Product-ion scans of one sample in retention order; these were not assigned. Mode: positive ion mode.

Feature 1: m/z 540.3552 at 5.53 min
DOMINANT: 540.356
MINOR: 83.079 89.054 123.038 131.067 133.082 144.071 155.086 166.089 175.109 177.110 188.101 199.120 210.114 221.142 232.130 276.159 322.750 344.255 417.237 417.740 497.273 498.276 529.365 529.867 537.380 537.880 538.385

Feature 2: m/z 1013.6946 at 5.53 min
DOMINANT: 1013.695
MINOR: 133.079 1008.752 1009.733 1010.713 1011.727

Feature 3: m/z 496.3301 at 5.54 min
DOMINANT: 496.330
MINOR: 89.054 117.087 124.077 133.083 144.071 164.101 166.091 177.110 188.106 210.116 221.140 232.127 254.139 373.211 373.715 381.274 485.338 493.346 493.840 494.354

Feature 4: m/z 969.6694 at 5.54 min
DOMINANT: 969.669
MINOR: 133.083 965.717 966.720 967.626 967.687

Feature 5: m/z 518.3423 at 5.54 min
DOMINANT: 518.343
MINOR: 89.054 90.058 107.066 133.080 144.074 155.102 166.086 177.110 188.099 203.133 210.113 254.138 269.231 276.157 309.284 351.193 395.227 395.741 481.238 485.336 503.396 507.346 507.858 515.251 515.390 516.355 516.391

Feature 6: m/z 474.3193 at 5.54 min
DOMINANT: 474.317
MINOR: 80.048 89.053 102.064 124.078 133.083 144.073 168.105 177.109 199.120 210.117 217.135 217.167 232.129 239.232 251.045 307.111 313.274 351.194 363.171 364.175 419.241 455.376 456.369 463.327 471.332 471.365 472.358

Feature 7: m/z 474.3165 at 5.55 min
DOMINANT: 474.316
MINOR: 89.054 133.084 155.097 177.107 199.158 210.114 217.138 239.238 251.046 257.245 307.111 313.271 313.306 354.188 363.173 411.322 419.236 439.359 441.397 455.373 456.377 457.372 463.324 471.337 471.365 471.814 472.336

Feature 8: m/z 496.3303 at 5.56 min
DOMINANT: 496.330
INTERMEDIATE: 381.274
MINOR: 89.056 95.082 133.082 135.118 144.073 153.099 166.085 181.007 207.133 265.152 278.223 295.223 322.746 339.289 373.211 382.281 423.292 424.287 427.308 439.316 441.312 472.203 485.355 493.345 493.851 494.357

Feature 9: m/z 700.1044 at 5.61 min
DOMINANT: 700.104
INTERMEDIATE: 133.082 698.459
MINOR: 85.096 89.054 166.095 188.101 210.117 243.150 254.140 265.163 298.674 313.316 337.106 402.308 457.332 683.527 684.527 692.773 696.464 696.522 697.458 697.514 697.953

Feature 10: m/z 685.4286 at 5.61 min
DOMINANT: 685.429
INTERMEDIATE: 133.082 683.778
MINOR: 80.049 89.053 95.082 157.083 166.083 177.110 178.108 210.117 221.140 225.258 235.787 254.144 265.151 265.167 313.314 327.203 357.338 380.281 385.370 459.273 507.429 678.094 682.453 683.465 683.532

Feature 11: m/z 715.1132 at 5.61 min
DOMINANT: 715.113
INTERMEDIATE: 713.469
MINOR: 89.055 155.095 166.087 171.099 202.143 221.142 235.794 243.149 251.133 255.150 265.144 298.172 358.268 385.372 441.246 595.828 656.412 711.402 711.482 711.538 712.413 712.479 712.522 712.572 713.133 713.397

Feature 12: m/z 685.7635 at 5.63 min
DOMINANT: 685.763
MINOR: 89.053 133.082 155.096 177.109 188.100 210.114 221.137 222.141 227.120 235.790 243.136 253.291 265.164 313.308 357.338 380.786 459.280 678.099 678.430 682.458 682.524 683.407 683.482 683.530 683.777 684.113

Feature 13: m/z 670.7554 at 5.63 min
DOMINANT: 670.753
MINOR: 89.055 133.082 144.075 177.108 188.103 199.123 232.132 254.141 325.205 341.339 358.775 377.213 663.434 663.750 667.457 667.792 668.120 668.402 668.455 669.099

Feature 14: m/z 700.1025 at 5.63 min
DOMINANT: 700.102
MINOR: 83.073 87.036 89.052 133.081 141.160 144.075 177.112 178.113 188.101 280.153 283.171 311.330 314.244 326.817 337.111 345.215 371.233 424.403 639.494 641.732 642.077 671.782 684.527 696.451 697.469 697.521 698.459

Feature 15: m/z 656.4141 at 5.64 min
DOMINANT: 656.412
MINOR: 89.053 117.086 133.083 144.073 166.087 175.129 177.111 186.119 188.099 195.148 210.116 215.143 232.124 233.170 276.155 338.106 377.215 383.206 389.248 621.422 639.454 639.518 648.751 649.415 653.503 654.431 654.753

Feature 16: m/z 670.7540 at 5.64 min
DOMINANT: 670.753
MINOR: 89.055 117.088 133.080 144.073 166.086 177.106 188.101 221.138 254.137 265.142 302.174 413.286 422.234 653.371 667.373 667.450 667.701 667.784 668.122 668.469 669.106

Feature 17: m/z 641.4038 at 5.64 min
DOMINANT: 641.403
MINOR: 85.094 87.038 89.054 117.084 124.076 133.083 144.073 146.090 155.097 166.087 177.110 188.101 199.092 221.136 225.260 232.127 254.142 265.153 309.193 415.254 634.079 634.405 635.079 638.429 639.450 639.516 639.750

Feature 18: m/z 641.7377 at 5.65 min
DOMINANT: 641.737
MINOR: 87.039 89.054 117.084 133.083 137.105 157.119 166.087 175.134 177.112 188.102 210.116 211.129 221.137 232.131 243.151 298.170 314.246 325.197 349.247 358.263 421.238 634.075 634.412 639.453 639.505 639.748 640.083

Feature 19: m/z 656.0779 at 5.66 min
DOMINANT: 656.076
MINOR: 89.052 117.089 133.083 157.100 157.120 166.125 175.127 177.108 186.122 210.117 215.149 221.116 224.169 227.128 232.129 244.166 273.189 383.202 389.255 401.213 429.279 447.293 505.331 621.416 639.454 639.496 653.456

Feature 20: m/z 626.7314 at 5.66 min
DOMINANT: 626.726
INTERMEDIATE: 623.031 624.036
MINOR: 89.054 133.082 144.073 166.089 177.112 188.101 199.121 210.117 221.133 232.130 265.165 276.153 298.168 336.260 380.277 415.981 540.002 541.008 542.007 618.084 619.734 623.452 623.488 625.030 625.077

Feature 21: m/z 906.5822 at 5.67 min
DOMINANT: 906.581
MINOR: 89.054 133.082 161.117 166.089 177.108 221.135 265.167 309.189 341.337 347.290 385.368 595.334 896.093 902.128 902.642 903.565 903.626 904.103 904.605

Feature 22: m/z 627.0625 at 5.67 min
DOMINANT: 627.061
INTERMEDIATE: 624.030
MINOR: 85.096 89.053 133.083 144.074 146.087 166.087 177.108 210.115 221.119 221.141 232.128 254.144 265.169 323.844 336.257 377.208 380.283 619.735 623.026 624.425 624.495 625.076 625.408

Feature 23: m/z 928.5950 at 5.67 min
DOMINANT: 928.593
MINOR: 89.053 117.086 131.065 133.081 144.076 166.088 175.092 177.107 188.102 210.120 221.140 232.123 289.166 385.368 883.550 895.600 896.093 896.584 924.630 925.610 925.707 926.116 926.619 926.704 927.057

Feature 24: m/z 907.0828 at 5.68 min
DOMINANT: 907.083
MINOR: 87.039 89.054 133.082 146.086 166.089 177.110 188.099 221.135 232.129 243.149 265.168 276.156 341.343 349.185 377.218 419.219 445.368 873.582 874.081 874.573 903.578 903.633 904.103 904.608 905.107 905.405 905.523

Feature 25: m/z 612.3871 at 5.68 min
DOMINANT: 612.385
MINOR: 89.054 101.055 117.087 124.074 133.082 144.071 155.094 166.086 177.110 188.098 210.110 232.128 254.142 276.157 309.182 317.168 520.624 604.727 605.051 609.395 610.400 610.736

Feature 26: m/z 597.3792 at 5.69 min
DOMINANT: 597.376
MINOR: 85.095 89.054 124.078 133.082 144.075 146.090 166.087 177.109 188.101 210.116 221.137 232.128 243.154 254.136 276.156 314.252 377.217 428.303 569.312 590.058 590.382 590.710 595.726

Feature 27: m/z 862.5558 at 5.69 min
DOMINANT: 862.555
INTERMEDIATE: 860.076
MINOR: 89.054 133.082 144.076 166.089 177.110 188.101 221.138 243.148 254.142 829.549 830.053 851.554 858.612 859.563 859.612 860.579

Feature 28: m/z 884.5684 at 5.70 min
DOMINANT: 884.568
MINOR: 87.040 89.054 117.086 131.065 133.081 144.076 166.091 177.111 188.104 210.117 221.137 232.127 254.144 341.348 377.212 421.239 445.361 851.562 852.028 852.072 852.584 853.064 880.620 881.593 881.634 882.088 882.591

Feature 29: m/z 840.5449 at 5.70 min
DOMINANT: 840.542
MINOR: 89.053 133.083 144.075 166.087 168.103 177.112 188.100 199.125 210.116 221.141 243.152 254.142 265.161 287.178 309.186 314.248 341.342 385.363 829.548 836.571 837.520 837.581 838.064 838.563

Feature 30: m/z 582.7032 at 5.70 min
DOMINANT: 582.700
MINOR: 87.039 89.054 102.065 113.129 124.077 133.082 144.076 146.091 155.097 166.087 177.111 188.101 210.114 221.135 232.129 243.153 254.146 309.189 575.377 575.704 579.408 581.053

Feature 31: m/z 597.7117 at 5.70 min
DOMINANT: 597.710
MINOR: 89.055 133.081 144.073 146.088 155.096 166.085 177.107 188.103 221.138 232.127 235.793 254.140 309.183 333.191 349.235 358.272 590.055 590.396 595.405 595.481 595.725 596.060

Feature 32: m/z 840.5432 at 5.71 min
DOMINANT: 840.541
MINOR: 89.054 117.087 133.082 144.073 155.095 166.086 177.109 188.100 210.112 221.137 243.150 265.161 807.536 808.041 808.538 829.548 830.050 836.576 838.064 838.566

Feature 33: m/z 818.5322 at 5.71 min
DOMINANT: 818.528
MINOR: 87.039 89.054 117.087 133.082 144.072 166.090 177.111 199.121 221.136 232.128 243.152 254.142 807.531 808.041 816.051 816.552

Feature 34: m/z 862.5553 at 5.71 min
DOMINANT: 862.554
INTERMEDIATE: 860.577
MINOR: 89.054 133.081 144.072 161.120 166.085 177.108 188.102 190.119 199.097 210.114 222.142 232.133 254.139 265.162 320.178 358.274 377.213 829.551 830.051 830.556 851.552 852.066 858.593 858.634 859.602 860.076

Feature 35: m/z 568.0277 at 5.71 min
DOMINANT: 568.026
MINOR: 87.039 89.053 97.095 117.086 124.075 133.082 134.085 144.072 155.097 166.086 177.109 188.102 199.126 210.115 221.138 232.130 243.148 254.143 336.254 525.290 560.692 565.398 566.372

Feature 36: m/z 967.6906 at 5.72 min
DOMINANT: 967.689
MINOR: 117.086 173.153 175.129 233.169 262.198 291.215 885.068 963.738 965.605 965.672

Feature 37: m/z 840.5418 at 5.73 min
DOMINANT: 840.542
MINOR: 89.053 117.087 133.082 144.074 166.087 177.112 188.102 210.116 232.130 254.142 283.175 298.168 341.341 358.261 377.213 380.284 385.365 752.985 807.532 808.036 808.543 809.051 830.045 836.609 837.578 838.064 838.564

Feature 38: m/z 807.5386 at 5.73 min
DOMINANT: 133.083 804.505 805.005 805.503
INTERMEDIATE: 89.054 166.087 177.109 188.099 774.509 806.007 807.544
MINOR: 161.113 210.115 221.137 232.130 254.144 276.157 298.171 336.758 341.346 353.219 358.270 377.208 380.280 775.008 775.506 803.537 803.988

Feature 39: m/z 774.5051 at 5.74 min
DOMINANT: 774.503
MINOR: 89.054 117.085 133.082 144.075 166.087 177.109 188.100 199.123 221.136 243.149 265.163 341.340 385.367 763.512 764.012 772.026 772.527

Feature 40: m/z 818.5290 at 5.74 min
DOMINANT: 818.528
MINOR: 89.055 133.083 144.073 166.087 177.109 188.099 210.112 221.139 232.130 243.147 254.133 276.151 333.189 341.333 358.265 377.215 421.238 785.532 786.023 786.533 787.018 807.543 808.043 815.557 816.052 816.552 816.669

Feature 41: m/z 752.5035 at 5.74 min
DOMINANT: 133.082 750.015 750.514
INTERMEDIATE: 89.054 155.096 177.110 199.123 221.135 243.151 265.164
MINOR: 87.040 117.087 124.078 144.073 146.091 166.087 175.093 188.104 232.126 254.138 287.177 297.310 309.193 341.341 385.367 741.500 742.011 749.526

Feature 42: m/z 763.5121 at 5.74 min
DOMINANT: 89.054 133.082 177.109 760.477 760.980 763.512
INTERMEDIATE: 85.097 117.089 144.074 166.086 188.101 210.116 221.139 232.126 254.140 265.163 276.155 336.260 341.342 358.273 377.212 380.280 402.292 421.241 637.372 761.023 761.481 761.532

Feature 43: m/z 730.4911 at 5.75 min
DOMINANT: 89.054 133.082 177.109 728.000 728.502
INTERMEDIATE: 155.096 199.123 221.138 265.163
MINOR: 87.036 117.086 124.076 134.085 144.074 161.113 166.087 188.104 243.149 276.156 309.192 341.342 385.369 719.489 719.982

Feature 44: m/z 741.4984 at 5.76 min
DOMINANT: 89.054 133.082 144.073 166.088 177.111 738.462 741.501
INTERMEDIATE: 117.088 175.095 188.100 210.116 221.136 232.128 254.141 265.164 276.153 298.168 333.188 336.258 341.342 358.772 377.215 380.285 738.965 739.468
MINOR: 83.079 314.244 358.270

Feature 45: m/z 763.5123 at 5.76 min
DOMINANT: 133.082 760.477 760.976 763.508
INTERMEDIATE: 89.054 117.087 166.090 177.108 188.101 210.115 221.137 232.127 254.142 265.164 276.152 341.342 358.270 358.774 402.299 730.483 730.975 761.480 761.985
MINOR: 144.074 243.151 298.169 380.281 759.529

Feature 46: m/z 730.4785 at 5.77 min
DOMINANT: 730.477
MINOR: 89.054 117.087 133.082 155.095 166.087 177.110 188.101 199.123 210.115 221.138 243.150 265.162 287.178 341.343 697.473 697.974 719.486 719.986 720.491 727.999 728.500

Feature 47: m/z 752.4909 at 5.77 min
DOMINANT: 752.489
MINOR: 89.055 133.082 144.072 155.097 166.087 177.110 188.101 210.117 221.138 232.126 341.340 358.266 719.489 719.981 741.500 742.000 750.012 750.514

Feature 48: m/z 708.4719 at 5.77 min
DOMINANT: 708.464
MINOR: 87.037 89.054 124.077 133.082 144.073 155.096 166.088 175.094 177.110 188.100 199.125 221.138 243.153 265.162 309.190 341.340 365.134 385.369 697.475 697.974 705.985 706.487

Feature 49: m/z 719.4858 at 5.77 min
DOMINANT: 89.054 133.082 177.112 716.449 719.482
INTERMEDIATE: 117.086 144.076 166.088 188.102 210.115 221.137 232.128 254.141 276.156 336.262 336.756 358.270 358.772 377.215 380.285 716.948 717.002 717.452 717.508 717.956
MINOR: 298.168 314.245 333.190

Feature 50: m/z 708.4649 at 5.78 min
DOMINANT: 708.463
MINOR: 89.054 117.086 133.082 155.096 166.086 177.110 199.122 221.138 243.150 254.141 265.165 341.342 675.461 675.960 697.474 697.975 698.470 705.984 706.487

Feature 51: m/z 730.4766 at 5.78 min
DOMINANT: 730.476
MINOR: 89.054 133.082 144.076 166.086 177.110 188.100 210.115 221.136 232.124 243.152 265.162 276.153 336.258 358.270 697.469 697.973 698.474 719.488 719.991 728.000 728.500

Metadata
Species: Homo sapiens
Mass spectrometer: maXis
Clinical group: healthy
Material: skin
Study: DrugMetabolism
Keywords: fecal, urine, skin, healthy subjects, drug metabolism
